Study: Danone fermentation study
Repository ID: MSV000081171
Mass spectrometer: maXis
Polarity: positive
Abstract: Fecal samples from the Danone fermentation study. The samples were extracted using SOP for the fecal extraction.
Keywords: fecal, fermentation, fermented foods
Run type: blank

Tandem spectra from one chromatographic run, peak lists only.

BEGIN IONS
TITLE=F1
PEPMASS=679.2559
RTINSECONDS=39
105.029 4
308.978 5
322.676 6
337.052 6
337.103 28
338.103 11
352.776 4
361.192 3
365.134 100
366.140 21
399.033 3
425.044 3
433.901 4
458.803 3
464.771 3
476.052 3
481.936 4
482.533 5
597.929 3
626.120 4
634.880 3
654.415 3
END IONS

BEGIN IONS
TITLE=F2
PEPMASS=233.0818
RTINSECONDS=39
105.034 7
168.919 4
168.994 5
201.049 5
204.137 4
209.064 12
215.018 7
218.070 11
233.078 100
END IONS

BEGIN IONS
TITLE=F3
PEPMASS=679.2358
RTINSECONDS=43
318.976 5
337.104 100
338.105 7
339.975 6
352.318 7
353.812 8
361.417 5
365.023 5
365.070 4
365.089 5
365.130 81
366.143 29
368.227 5
371.344 7
378.785 5
395.079 5
458.797 5
494.119 4
503.328 7
509.281 6
524.836 5
582.964 5
END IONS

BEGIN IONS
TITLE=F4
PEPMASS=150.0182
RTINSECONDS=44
81.037 6
99.000 9
105.033 100
115.077 9
122.013 7
122.059 14
128.018 7
132.004 7
135.105 22
143.001 10
145.008 7
150.015 37
END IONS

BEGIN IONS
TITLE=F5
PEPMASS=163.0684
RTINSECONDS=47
81.031 31
104.916 18
105.030 100
106.035 28
117.961 34
117.980 54
135.944 37
151.069 37
161.048 42
END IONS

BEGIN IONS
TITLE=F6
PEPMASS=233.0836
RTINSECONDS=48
105.034 100
134.922 31
179.001 27
190.928 25
197.013 28
202.138 52
209.028 42
209.063 28
217.027 36
218.069 94
222.917 41
END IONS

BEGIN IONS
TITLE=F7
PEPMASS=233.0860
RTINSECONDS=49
105.032 89
137.061 32
164.078 24
166.957 30
168.912 21
176.971 26
178.997 29
191.980 28
208.030 34
209.063 100
210.006 27
210.953 23
215.017 28
215.042 51
218.069 73
END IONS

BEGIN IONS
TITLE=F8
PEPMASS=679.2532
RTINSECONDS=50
149.067 5
215.026 3
304.908 3
319.227 3
335.058 3
337.103 41
338.109 7
342.858 3
364.297 5
365.073 5
365.136 100
366.139 24
367.123 4
374.045 5
405.929 3
452.709 4
466.771 3
478.661 4
489.852 3
521.070 3
525.353 3
665.062 4
END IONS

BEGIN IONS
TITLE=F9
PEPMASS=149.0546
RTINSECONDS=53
97.009 13
99.004 12
101.018 11
105.033 100
126.025 15
132.005 16
END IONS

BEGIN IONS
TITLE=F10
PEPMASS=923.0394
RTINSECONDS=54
175.991 9
245.935 9
246.921 9
247.932 28
250.912 15
254.977 9
259.947 8
266.926 9
321.928 26
341.938 7
348.973 9
451.949 17
453.958 10
454.939 8
543.964 8
565.965 36
566.969 10
675.974 8
677.977 64
678.970 8
789.988 100
790.986 12
END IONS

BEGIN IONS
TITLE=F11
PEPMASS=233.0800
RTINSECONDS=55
105.032 10
179.000 6
191.018 6
197.013 6
211.932 5
212.041 6
213.930 8
215.023 11
218.072 13
224.043 5
233.077 100
END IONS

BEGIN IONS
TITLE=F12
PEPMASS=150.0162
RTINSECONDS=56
99.003 25
104.009 17
105.035 100
106.038 24
135.101 15
146.029 18
150.014 48
END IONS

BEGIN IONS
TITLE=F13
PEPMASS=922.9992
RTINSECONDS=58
229.922 11
245.938 8
247.933 28
250.911 9
254.973 8
256.966 9
266.926 8
319.931 17
321.930 32
341.936 11
433.944 7
451.959 11
453.951 20
545.957 10
563.969 9
565.959 42
566.943 7
657.977 13
677.978 65
678.984 17
789.992 100
791.003 19
END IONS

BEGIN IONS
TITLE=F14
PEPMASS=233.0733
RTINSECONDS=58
84.960 5
105.031 16
163.076 7
209.034 7
209.067 11
214.960 11
215.019 9
218.088 6
233.077 100
END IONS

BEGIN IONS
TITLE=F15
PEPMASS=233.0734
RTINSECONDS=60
98.989 29
105.034 100
176.938 46
192.931 33
197.008 63
202.012 68
204.025 32
206.938 38
208.886 36
208.934 38
209.063 89
215.017 35
216.024 25
218.062 57
END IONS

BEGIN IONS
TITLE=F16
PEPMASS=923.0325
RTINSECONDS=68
229.920 13
245.938 9
247.932 23
256.964 8
259.932 11
299.927 9
319.935 11
321.927 26
339.940 15
341.939 8
413.939 8
431.952 12
433.937 9
451.949 9
453.948 20
543.953 14
565.958 18
677.918 8
677.975 48
678.975 9
789.989 100
790.995 18
END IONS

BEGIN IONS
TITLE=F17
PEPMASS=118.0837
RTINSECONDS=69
76.934 5
118.086 100
END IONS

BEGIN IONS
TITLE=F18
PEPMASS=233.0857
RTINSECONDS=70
95.054 45
123.048 75
144.985 43
145.040 53
148.927 39
154.942 53
172.952 33
197.017 45
209.073 100
209.998 88
218.076 43
END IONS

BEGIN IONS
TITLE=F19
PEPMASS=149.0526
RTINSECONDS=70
105.034 100
135.105 21
END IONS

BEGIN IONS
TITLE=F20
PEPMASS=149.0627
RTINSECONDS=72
88.026 3
105.033 21
118.026 2
123.025 2
127.996 1
134.013 2
135.112 3
137.989 1
149.059 100
END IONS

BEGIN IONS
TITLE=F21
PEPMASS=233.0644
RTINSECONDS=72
108.055 25
127.074 21
178.999 20
197.012 88
207.946 43
209.065 100
218.083 45
227.962 25
END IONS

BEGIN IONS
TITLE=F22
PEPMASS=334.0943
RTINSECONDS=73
76.927 5
105.036 4
113.131 5
148.812 4
149.029 4
149.060 100
150.062 19
151.096 9
179.006 4
192.915 4
201.031 3
201.127 4
215.019 5
217.016 4
260.997 6
267.056 7
276.001 4
289.078 6
309.049 7
330.271 6
END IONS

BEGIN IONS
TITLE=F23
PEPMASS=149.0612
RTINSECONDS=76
84.957 1
88.009 2
88.952 2
105.032 13
106.026 1
124.123 1
126.971 1
130.007 1
130.966 2
131.927 2
135.099 1
137.043 1
149.059 100
END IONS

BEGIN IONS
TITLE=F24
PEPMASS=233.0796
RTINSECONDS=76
84.959 12
105.033 10
106.035 9
150.938 6
151.071 8
163.022 11
176.938 7
177.001 6
179.002 6
192.975 8
197.008 9
204.961 6
206.971 6
209.061 11
210.949 7
214.897 6
233.079 100
END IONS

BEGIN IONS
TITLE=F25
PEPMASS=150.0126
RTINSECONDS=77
86.994 32
88.016 15
105.032 100
132.098 24
134.096 40
135.104 20
144.982 17
150.013 62
END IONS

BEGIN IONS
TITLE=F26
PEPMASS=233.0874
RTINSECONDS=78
109.106 24
175.033 26
193.007 40
197.005 25
198.921 37
200.052 32
201.084 25
207.011 31
209.064 100
214.087 50
220.825 28
END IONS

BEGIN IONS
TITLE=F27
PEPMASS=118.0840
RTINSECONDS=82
116.972 9
117.960 15
118.086 100
END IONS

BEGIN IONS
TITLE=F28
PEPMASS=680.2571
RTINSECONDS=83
182.211 5
337.064 6
337.110 75
338.087 6
338.118 7
351.125 5
365.136 100
366.139 37
367.143 9
367.318 4
368.141 5
368.776 5
399.119 4
415.147 9
475.105 5
506.919 9
535.766 5
552.905 5
587.123 6
587.606 5
614.851 8
623.865 6
END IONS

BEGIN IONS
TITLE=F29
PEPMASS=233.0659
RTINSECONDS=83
84.961 24
105.034 100
198.021 30
199.952 42
205.981 30
209.063 41
210.929 26
211.026 33
215.020 62
229.119 35
END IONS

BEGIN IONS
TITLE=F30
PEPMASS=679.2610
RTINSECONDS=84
150.062 4
252.871 3
305.166 4
312.975 6
337.105 74
363.729 4
365.051 3
365.082 5
365.136 100
366.141 19
367.160 6
375.103 4
392.949 5
411.996 4
414.831 5
476.947 3
521.349 3
527.930 4
560.300 4
562.879 3
585.412 4
588.996 4
END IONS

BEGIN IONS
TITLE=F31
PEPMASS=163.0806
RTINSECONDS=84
105.031 100
117.968 41
119.967 63
135.956 45
139.984 43
143.962 92
END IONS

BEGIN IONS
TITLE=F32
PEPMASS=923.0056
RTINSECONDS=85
175.989 6
229.923 6
236.959 6
247.931 14
250.913 7
256.972 6
321.930 10
339.947 5
341.933 11
453.951 15
543.962 6
545.954 5
563.966 5
565.959 17
566.957 8
657.971 8
677.973 35
678.971 7
789.990 52
791.005 5
808.017 5
923.013 100
END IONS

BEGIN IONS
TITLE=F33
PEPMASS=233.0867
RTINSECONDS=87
83.084 51
106.040 20
162.901 23
170.973 31
176.932 29
179.001 22
182.937 29
189.163 43
190.932 19
192.988 25
200.139 41
208.994 30
209.045 48
209.066 28
215.022 100
218.067 24
224.052 48
END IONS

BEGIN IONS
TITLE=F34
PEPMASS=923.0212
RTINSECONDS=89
245.934 7
247.934 17
299.935 5
319.934 9
320.923 6
321.930 8
341.934 6
342.913 5
453.948 11
454.936 5
545.957 7
563.960 6
565.967 12
566.952 7
655.972 5
657.969 6
677.975 33
678.961 6
789.916 5
789.991 41
790.983 7
923.014 100
END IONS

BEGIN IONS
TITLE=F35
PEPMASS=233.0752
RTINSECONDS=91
105.033 6
113.948 8
139.030 7
149.834 13
163.022 8
168.996 5
181.037 6
186.904 5
197.012 13
209.067 10
214.909 6
215.023 20
229.995 5
233.078 100
END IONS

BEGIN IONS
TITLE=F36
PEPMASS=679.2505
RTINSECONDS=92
105.027 8
220.933 5
296.124 9
337.102 60
338.104 15
339.105 5
339.221 5
365.030 7
365.138 100
366.141 35
367.159 8
398.167 5
418.885 6
458.951 6
503.310 6
507.468 7
516.973 7
536.906 5
541.984 7
578.710 6
599.306 6
603.361 6
END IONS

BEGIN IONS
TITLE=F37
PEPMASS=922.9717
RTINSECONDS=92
227.926 8
229.921 11
232.919 7
238.956 7
247.930 22
254.972 7
319.934 9
320.918 8
321.930 26
341.932 10
348.974 8
433.937 11
453.946 9
454.939 7
525.949 7
543.975 10
545.956 14
563.972 7
565.965 45
677.978 59
789.991 100
790.994 16
END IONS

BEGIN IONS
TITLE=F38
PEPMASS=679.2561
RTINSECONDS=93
149.055 4
223.025 4
262.947 3
290.291 4
337.105 34
337.974 4
338.110 3
365.062 3
365.136 100
366.140 17
400.720 3
406.392 3
412.917 3
437.207 3
460.346 5
485.671 3
499.877 5
561.465 3
582.949 3
591.768 3
611.322 3
637.540 4
END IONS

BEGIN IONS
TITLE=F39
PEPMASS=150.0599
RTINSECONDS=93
98.999 24
99.956 21
105.035 100
108.992 17
135.993 16
146.032 12
END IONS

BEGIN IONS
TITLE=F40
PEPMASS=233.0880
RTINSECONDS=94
105.031 100
133.030 49
149.943 43
153.995 68
163.073 81
179.000 51
181.001 47
186.918 32
197.011 34
198.010 36
207.959 53
209.070 47
215.020 74
END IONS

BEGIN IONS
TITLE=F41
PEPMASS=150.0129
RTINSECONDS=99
85.077 11
105.033 100
106.035 15
108.987 14
120.084 19
135.007 13
135.029 11
135.103 15
150.012 44
END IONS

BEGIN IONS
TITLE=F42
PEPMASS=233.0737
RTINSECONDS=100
105.032 5
157.080 8
159.077 6
160.996 8
187.988 6
188.928 6
193.098 8
209.063 6
210.986 6
215.018 5
215.038 6
217.068 5
225.047 15
229.033 6
233.077 100
END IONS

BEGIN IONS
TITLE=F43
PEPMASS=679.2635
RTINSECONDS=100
83.025 5
114.973 4
232.966 4
337.101 44
338.102 4
342.815 4
365.085 5
365.138 100
365.189 6
366.142 44
367.135 9
396.917 4
431.116 5
441.255 4
443.946 4
462.090 7
506.037 5
560.331 7
604.827 7
606.778 4
656.606 3
END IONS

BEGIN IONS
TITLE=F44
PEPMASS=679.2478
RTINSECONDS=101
234.034 4
295.214 6
336.885 5
337.067 10
337.103 60
338.104 6
361.101 9
362.427 4
365.060 8
365.136 100
366.035 5
366.129 29
367.148 13
465.861 10
471.005 6
486.285 8
545.562 8
549.823 5
552.864 6
562.887 7
588.264 5
629.522 5
END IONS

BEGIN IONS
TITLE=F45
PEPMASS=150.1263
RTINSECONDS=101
105.036 35
106.037 14
117.997 7
122.018 7
135.101 5
150.125 100
END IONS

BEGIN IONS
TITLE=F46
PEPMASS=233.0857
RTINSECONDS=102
105.033 86
137.961 30
141.002 21
162.897 19
178.996 29
189.910 30
190.013 26
209.066 43
209.222 22
211.925 26
215.023 100
215.167 37
227.954 22
228.959 26
END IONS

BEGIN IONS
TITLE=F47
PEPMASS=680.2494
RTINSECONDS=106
187.008 6
215.020 6
331.046 5
337.100 39
338.104 14
340.121 5
365.137 100
366.141 40
369.739 5
395.739 4
426.797 4
445.509 5
448.765 7
466.493 5
547.449 9
575.842 5
596.329 4
598.574 4
603.900 8
614.833 5
637.353 4
666.446 6
END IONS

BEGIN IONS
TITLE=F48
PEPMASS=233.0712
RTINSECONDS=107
105.035 52
106.040 27
112.120 23
192.919 24
197.011 29
198.019 29
198.970 18
214.964 33
215.021 100
END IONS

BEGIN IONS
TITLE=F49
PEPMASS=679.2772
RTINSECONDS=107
270.075 6
337.036 3
337.104 40
338.110 25
365.091 7
365.135 100
365.201 4
366.142 8
367.148 3
396.888 4
408.881 3
435.363 4
506.913 3
519.045 3
525.825 3
542.929 3
566.831 3
572.905 3
634.680 3
636.915 4
640.019 3
643.565 4
END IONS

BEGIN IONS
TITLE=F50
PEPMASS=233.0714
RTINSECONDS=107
84.962 51
99.990 43
105.033 64
106.035 46
150.011 37
179.000 61
181.010 24
197.014 31
209.068 100
215.025 60
215.052 43
218.059 34
218.078 48
END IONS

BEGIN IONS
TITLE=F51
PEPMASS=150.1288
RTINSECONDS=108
105.032 37
106.036 7
117.014 7
132.005 17
135.098 11
140.030 6
146.013 9
150.127 100
END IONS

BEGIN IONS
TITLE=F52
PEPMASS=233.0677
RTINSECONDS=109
136.932 33
160.988 19
172.952 24
178.999 27
197.012 61
209.064 100
215.021 65
218.064 36
221.068 23
224.047 25
228.952 28
END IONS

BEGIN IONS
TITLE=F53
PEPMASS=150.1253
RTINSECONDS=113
88.010 4
105.033 39
106.036 7
122.019 4
127.123 5
129.007 8
132.000 5
135.106 21
140.029 5
146.025 4
150.129 100
END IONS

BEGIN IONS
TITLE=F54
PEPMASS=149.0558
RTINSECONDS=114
105.035 23
108.989 2
113.965 1
135.103 2
149.059 100
END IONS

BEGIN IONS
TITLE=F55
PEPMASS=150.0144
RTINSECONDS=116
104.009 12
105.034 39
106.032 12
121.999 8
132.006 22
135.105 42
138.987 19
150.013 100
END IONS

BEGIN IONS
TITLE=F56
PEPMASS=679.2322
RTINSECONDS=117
132.063 3
256.889 3
336.989 6
337.103 53
338.055 3
338.112 5
339.769 3
365.136 100
366.141 14
367.146 3
373.044 4
389.823 3
417.378 3
482.087 3
506.058 2
520.979 3
546.076 4
564.134 3
583.093 3
605.284 3
609.871 2
637.960 3
END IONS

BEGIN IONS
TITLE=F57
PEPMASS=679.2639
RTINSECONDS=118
105.033 7
149.065 4
225.023 3
229.914 3
289.078 3
320.988 3
337.102 57
338.106 5
344.157 4
365.055 4
365.138 100
366.144 13
367.140 11
386.225 3
408.069 3
429.089 3
504.742 5
533.046 3
556.803 4
594.559 5
635.055 3
637.525 4
END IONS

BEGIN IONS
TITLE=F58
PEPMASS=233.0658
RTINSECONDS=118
105.032 21
106.035 22
139.982 36
179.003 25
180.005 27
197.016 22
209.067 100
210.953 21
214.995 25
215.026 30
215.068 47
END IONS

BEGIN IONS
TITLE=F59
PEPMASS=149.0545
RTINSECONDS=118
105.033 100
END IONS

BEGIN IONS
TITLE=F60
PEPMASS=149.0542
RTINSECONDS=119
77.037 17
97.012 23
105.034 100
114.023 41
128.022 16
135.110 26
147.044 20
END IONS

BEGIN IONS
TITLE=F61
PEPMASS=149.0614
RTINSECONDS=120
84.959 4
91.056 1
105.008 1
105.034 13
105.121 1
105.976 2
106.036 2
130.005 1
132.003 2
134.021 2
135.087 1
149.059 100
END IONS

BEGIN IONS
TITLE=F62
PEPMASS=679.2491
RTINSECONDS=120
81.031 4
126.033 3
293.051 5
337.054 5
337.104 55
360.855 5
365.052 3
365.137 100
366.139 23
367.144 6
368.694 4
420.990 5
422.111 4
448.025 4
448.873 4
458.003 3
458.506 4
471.565 5
472.014 4
530.972 4
583.964 3
609.207 4
END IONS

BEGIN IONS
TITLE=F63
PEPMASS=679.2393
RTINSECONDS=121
105.035 6
179.003 4
299.817 4
308.873 4
326.088 4
335.882 5
336.864 4
337.105 69
338.064 4
338.106 19
341.880 5
365.135 100
366.135 25
387.995 5
392.998 4
410.836 4
460.176 7
520.729 4
525.661 4
605.060 4
649.044 4
676.807 4
END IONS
